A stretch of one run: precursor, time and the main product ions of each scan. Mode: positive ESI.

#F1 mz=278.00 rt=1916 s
278.12/100
276.08/23

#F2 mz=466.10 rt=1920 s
464.32/100
466.29/12

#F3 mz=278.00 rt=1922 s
276.23/100
278.16/49

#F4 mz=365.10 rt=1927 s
365.26/100
363.11/44

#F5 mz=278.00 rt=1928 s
276.18/100
278.12/42

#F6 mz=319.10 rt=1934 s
319.24/100
316.97/41
318.89/3

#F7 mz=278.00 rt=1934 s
276.15/100
278.09/85
278.30/17

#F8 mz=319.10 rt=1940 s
319.16/100
200.09/61
316.97/59
318.89/4

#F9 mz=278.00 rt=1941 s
278.08/100
276.15/32
278.29/26

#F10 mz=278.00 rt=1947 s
277.15/100
278.13/36
278.48/2

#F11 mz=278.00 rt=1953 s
277.14/100
278.13/38
276.70/9

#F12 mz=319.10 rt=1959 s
319.17/100

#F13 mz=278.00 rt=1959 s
278.11/100
276.20/15

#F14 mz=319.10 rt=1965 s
319.17/100
317.17/66

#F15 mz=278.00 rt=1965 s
278.15/100
278.37/34
276.19/21

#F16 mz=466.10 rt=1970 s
326.43/100
464.27/69
466.21/37

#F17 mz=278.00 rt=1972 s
278.18/100
277.89/43
278.37/42
276.24/13
276.03/13

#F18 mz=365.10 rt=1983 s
365.17/100
363.22/25

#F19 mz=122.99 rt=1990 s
123.29/100
95.99/1

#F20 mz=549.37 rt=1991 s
531.32/100
475.22/52
210.94/45
298.27/37
183.17/26
255.08/26
271.07/26
442.14/25
351.26/25
526.95/25
473.20/25
237.16/23
327.11/23
311.32/23
267.09/23
252.97/21
387.10/20
345.17/20
299.11/20
470.07/20
359.18/19
197.07/19
288.16/19
235.11/18
443.25/18
285.19/17
419.17/17
295.03/16
189.20/16
287.14/16
293.17/16
463.32/15
461.23/15
282.95/14
474.07/14
283.44/14

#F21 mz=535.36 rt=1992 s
403.16/100
329.13/84
197.07/76
255.14/71
517.23/62
327.04/56
269.10/50
499.21/49
271.06/47
183.13/45
500.27/44
481.17/44
419.10/42
489.07/39
181.06/39
460.20/39
461.22/38
239.07/35
193.10/35
272.03/33
210.99/33
285.08/32
343.18/32
265.17/30
387.24/30
204.07/27
225.00/26
503.23/26
516.27/25
357.07/24
259.13/24
420.70/24
375.19/24
404.21/23
284.29/23
227.07/23

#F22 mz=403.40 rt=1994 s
329.07/100
269.07/42
137.07/39
193.07/26
124.32/19
272.06/18
254.94/17
329.50/9
137.46/3

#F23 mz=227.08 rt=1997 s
169.09/100
227.10/34
209.14/27
191.17/21
169.47/20
167.09/12
181.13/8
123.26/8
135.23/7
170.11/6
227.45/6
166.27/6
127.22/5
185.04/5
210.16/5
165.04/4
185.96/4
208.07/4
93.43/4
163.20/4
109.35/3
209.57/3
111.35/3
149.21/3
211.04/3
121.42/3
151.28/3
139.19/3
193.07/3
180.20/3
192.19/3
208.59/2
157.10/2
182.07/2
147.19/2
163.95/2

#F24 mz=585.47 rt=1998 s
325.20/100
203.07/87
367.16/79
396.07/76
342.27/73
295.20/69
442.26/66
210.87/64
294.07/63
496.30/61
499.82/61
511.53/61
320.17/60
539.22/60
233.09/56
195.07/55
566.42/54
549.34/51
549.93/50
338.07/50
455.12/50
567.07/49
531.23/48
208.98/47
357.07/46
249.03/45
365.12/45
473.19/44
282.89/44
353.23/43
414.07/42
514.57/42
185.20/40
165.07/38
337.15/38
553.14/38

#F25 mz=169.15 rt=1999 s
109.38/100
123.08/33
109.74/15
123.46/5

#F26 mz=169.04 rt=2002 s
109.34/100
123.23/49
151.08/39
141.23/32
109.68/22
81.58/8
169.22/6
111.30/6
151.45/6
123.64/5
124.44/5
141.63/4
110.16/4
149.99/4
113.19/3
126.19/3
98.44/2
151.90/2
112.32/1

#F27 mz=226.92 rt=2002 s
169.08/100
227.11/37
209.08/30
191.21/21
167.11/16
169.45/14
170.08/13
109.31/7
123.11/7
135.20/7
211.20/6
181.10/5
191.65/5
107.32/5
125.29/5
185.08/4
113.35/4
139.15/4
208.08/4
148.95/4
121.29/4
163.15/4
209.49/4
97.42/3
155.22/3
167.52/3
127.19/2
129.19/2
225.10/2
111.29/2
170.45/2
199.11/2
153.07/1
170.92/1

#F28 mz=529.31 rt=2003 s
511.32/100
191.15/71
237.06/70
209.03/65
196.98/59
181.06/59
510.19/59
215.20/55
266.07/50
193.08/47
288.96/45
493.32/42
455.15/42
494.26/41
355.11/40
283.03/39
339.20/33
171.32/32
353.17/32
213.07/31
265.05/30
219.07/29
397.32/29
297.16/29
256.05/29
157.14/28
238.19/28
330.07/28
497.10/28
251.07/28
268.96/26
469.05/26
459.32/26
381.20/25
295.12/25
510.65/25

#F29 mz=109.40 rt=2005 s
81.70/100
82.12/11

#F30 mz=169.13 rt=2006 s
109.32/100
109.92/63
151.06/48
111.29/27
123.24/26
142.20/24
151.32/13
141.18/12
149.89/8
123.61/8
110.36/6
142.61/2
151.62/2
111.66/2

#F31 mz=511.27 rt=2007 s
159.07/100
265.07/78
325.20/77
331.20/66
347.20/59
389.32/52
307.20/51
323.07/46
457.33/46
349.95/41
423.20/39
493.18/37
281.07/35
277.32/32
343.32/30
335.19/30
480.32/18
492.19/11
239.06/10
484.07/10
159.53/8
265.51/7
325.65/6
331.63/6
307.63/4
457.76/4
347.58/4
323.51/4
389.71/4
493.55/3
423.58/3
350.34/3

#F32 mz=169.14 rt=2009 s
109.37/100
151.36/73
110.44/23
109.77/19
141.32/11
151.75/9
123.20/8
149.95/8
111.16/6
127.32/4
98.42/2
150.36/1

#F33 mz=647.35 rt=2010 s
602.21/100
589.07/57
488.20/49
293.19/39
219.07/38
329.32/37
643.45/35
289.32/31
419.19/28
223.07/25
353.32/25
420.32/20
629.20/19
325.07/19
385.20/17
392.32/13
445.32/12
602.66/9
224.94/7
346.81/6
481.44/6
532.82/6
238.31/6
589.51/4
488.64/4
219.54/3
293.64/3
329.77/3
643.90/3
339.04/3
289.73/2
353.76/2

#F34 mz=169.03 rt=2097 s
109.41/100
123.31/26
151.18/19
109.79/15
141.18/14
110.38/9
150.06/9
151.51/6
111.32/5
152.10/5
139.32/4
149.59/4
126.36/4
124.28/4
81.66/4
125.57/4
123.69/3
142.10/3
83.88/2
137.57/2
127.26/2
108.45/2
166.94/1

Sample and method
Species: Heteropterys umbellata
MS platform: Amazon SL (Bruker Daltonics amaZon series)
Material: leaves
Method: LC-MS/MS MRM positive mode, ion trap
Extract: 80% ethanol
Title: Quantification and validation (MRM) of analysis - compounds isolated from Heteropterys umbellata (Malpighiaceae)
